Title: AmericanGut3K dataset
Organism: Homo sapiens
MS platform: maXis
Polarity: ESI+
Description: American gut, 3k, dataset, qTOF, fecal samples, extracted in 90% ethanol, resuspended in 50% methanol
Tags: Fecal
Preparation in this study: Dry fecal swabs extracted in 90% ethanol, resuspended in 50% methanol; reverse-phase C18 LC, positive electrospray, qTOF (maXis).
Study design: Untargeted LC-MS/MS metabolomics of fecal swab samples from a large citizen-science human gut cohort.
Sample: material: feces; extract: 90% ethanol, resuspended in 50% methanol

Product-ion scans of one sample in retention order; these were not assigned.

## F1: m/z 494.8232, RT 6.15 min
89.058[10.47]
133.085[15.93]
177.110[5.72]
227.200[100.00]
228.202[12.23]
493.315[6.57]
494.817[4.78]

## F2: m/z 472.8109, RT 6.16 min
89.058[7.82]
133.084[9.20]
177.110[4.44]
183.172[5.53]
227.199[100.00]
228.203[12.33]

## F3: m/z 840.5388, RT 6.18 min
133.084[2.01]
227.200[6.12]
228.204[3.92]
229.204[1.34]
639.356[2.32]
836.586[3.94]
837.505[2.33]
837.589[2.02]
838.012[2.78]
840.539[100.00]

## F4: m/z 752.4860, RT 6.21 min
227.200[3.25]
228.203[2.41]
551.306[2.67]
748.534[1.47]
752.487[100.00]

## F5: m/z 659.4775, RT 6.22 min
89.059[5.48]
133.085[6.24]
227.200[100.00]
228.203[15.97]
641.447[12.89]
642.451[4.03]
659.479[19.93]

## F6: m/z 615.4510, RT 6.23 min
89.059[4.61]
133.085[5.43]
227.200[100.00]
228.203[15.71]
597.421[12.71]
598.424[4.08]
615.451[14.79]

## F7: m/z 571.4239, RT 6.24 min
133.085[4.50]
227.200[100.00]
228.203[15.89]
553.395[21.68]
554.398[7.16]
571.424[13.33]

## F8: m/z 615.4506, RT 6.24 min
89.059[4.06]
133.085[5.36]
227.200[100.00]
228.203[15.54]
597.422[13.88]
598.425[4.47]
615.451[16.17]

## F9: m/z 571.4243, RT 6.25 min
227.200[100.00]
228.203[14.71]
553.394[16.35]
554.399[5.31]
571.424[9.76]

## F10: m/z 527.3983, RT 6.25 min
227.200[100.00]
228.203[15.43]
509.369[15.76]
510.372[5.49]
527.397[5.06]

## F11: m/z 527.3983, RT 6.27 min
227.200[100.00]
228.203[14.67]
509.368[13.76]
510.373[4.27]
527.397[4.93]

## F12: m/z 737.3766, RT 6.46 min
177.111[7.92]
273.224[8.75]
325.273[12.88]
375.254[12.05]
377.240[7.56]
437.265[9.58]
497.284[10.40]
617.330[15.01]
677.348[13.83]
678.370[9.69]
734.430[15.60]
735.394[8.04]
735.461[47.17]
737.375[100.00]

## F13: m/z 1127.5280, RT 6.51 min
141.092[7.17]
199.150[6.51]
707.387[6.95]
768.413[5.51]
827.406[7.83]
887.450[5.95]
947.470[18.63]
1005.517[8.16]
1006.510[8.60]
1008.479[7.94]
1067.510[9.26]
1069.533[6.73]
1125.544[30.42]
1127.529[100.00]

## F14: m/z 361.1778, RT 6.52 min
111.056[6.82]
173.064[6.59]
218.109[5.00]
260.105[5.45]
261.723[6.59]
283.158[5.45]
286.186[5.45]
295.245[3.86]
325.276[7.28]
341.223[4.09]
361.177[100.00]

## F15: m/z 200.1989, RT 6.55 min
83.082[14.17]
86.100[10.28]
97.099[5.28]
117.934[5.55]
200.201[100.00]

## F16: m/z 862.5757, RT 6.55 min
133.086[21.29]
199.165[17.18]
227.201[100.00]
228.201[26.46]
229.213[8.41]
307.235[8.41]
313.285[6.62]
319.861[6.98]
440.421[7.87]
747.414[10.55]
765.536[21.64]
791.246[6.80]
858.557[8.41]
862.575[79.79]

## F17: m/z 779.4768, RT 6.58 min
227.198[10.67]
228.199[3.02]
325.278[4.18]
339.264[2.16]
363.228[2.34]
543.330[2.16]
552.363[2.07]
603.357[2.93]
663.386[2.07]
721.393[2.25]
775.526[19.21]
776.516[5.85]
777.495[8.73]
779.480[100.00]

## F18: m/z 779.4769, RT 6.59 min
145.099[1.74]
177.110[2.07]
227.199[17.70]
228.202[7.95]
325.277[2.68]
471.978[1.68]
585.327[2.42]
723.399[2.81]
733.478[2.78]
775.527[10.43]
776.526[6.75]
777.458[3.71]
777.500[7.07]
779.480[100.00]

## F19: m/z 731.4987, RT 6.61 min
205.102[4.54]
227.200[100.00]
228.203[12.59]
731.501[34.16]

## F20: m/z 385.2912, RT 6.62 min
83.086[2.40]
121.097[3.66]
135.176[1.75]
157.085[1.75]
194.977[1.91]
205.015[2.24]
205.194[10.20]
207.207[4.58]
210.088[1.86]
263.210[1.69]
325.282[1.86]
383.192[1.86]
383.229[2.51]
385.291[100.00]

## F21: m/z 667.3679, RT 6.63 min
133.084[14.88]
205.105[6.12]
227.200[100.00]
228.204[5.92]
325.271[32.40]
487.296[7.24]
545.354[6.52]
547.326[9.48]
548.329[10.14]
607.345[23.90]
608.344[6.12]
664.482[7.51]
665.382[24.23]
667.369[98.68]

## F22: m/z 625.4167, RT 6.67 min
227.200[35.11]
228.202[5.05]
247.931[5.01]
477.991[4.49]
540.006[6.67]
622.030[100.00]
623.031[25.22]

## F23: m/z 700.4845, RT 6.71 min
87.043[21.85]
89.058[8.53]
133.085[10.72]
177.114[4.96]
185.132[4.55]
227.199[100.00]
228.205[17.71]
637.347[5.77]
697.383[24.54]
698.374[9.10]
700.488[75.24]

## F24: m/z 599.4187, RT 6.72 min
227.199[100.00]
228.202[14.99]
599.414[14.45]

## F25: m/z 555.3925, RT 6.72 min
227.200[100.00]
228.203[14.42]
255.231[6.16]
509.364[5.42]
553.303[4.73]
555.395[19.64]

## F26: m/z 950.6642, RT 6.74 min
89.059[4.44]
133.084[8.41]
255.230[100.00]
256.235[27.59]
950.665[60.69]

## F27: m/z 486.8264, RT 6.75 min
89.058[7.04]
133.086[5.58]
177.112[5.33]
255.232[100.00]
256.236[11.69]
259.082[5.09]
413.251[5.09]
485.271[30.25]
486.828[5.01]

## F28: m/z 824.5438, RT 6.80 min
255.231[3.64]
256.235[3.12]
257.236[1.71]
595.329[2.34]
820.589[3.63]
821.596[1.69]
824.543[100.00]

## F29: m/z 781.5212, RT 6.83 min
779.515[100.00]
781.522[10.16]

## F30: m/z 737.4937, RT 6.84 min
735.489[100.00]
737.494[10.54]
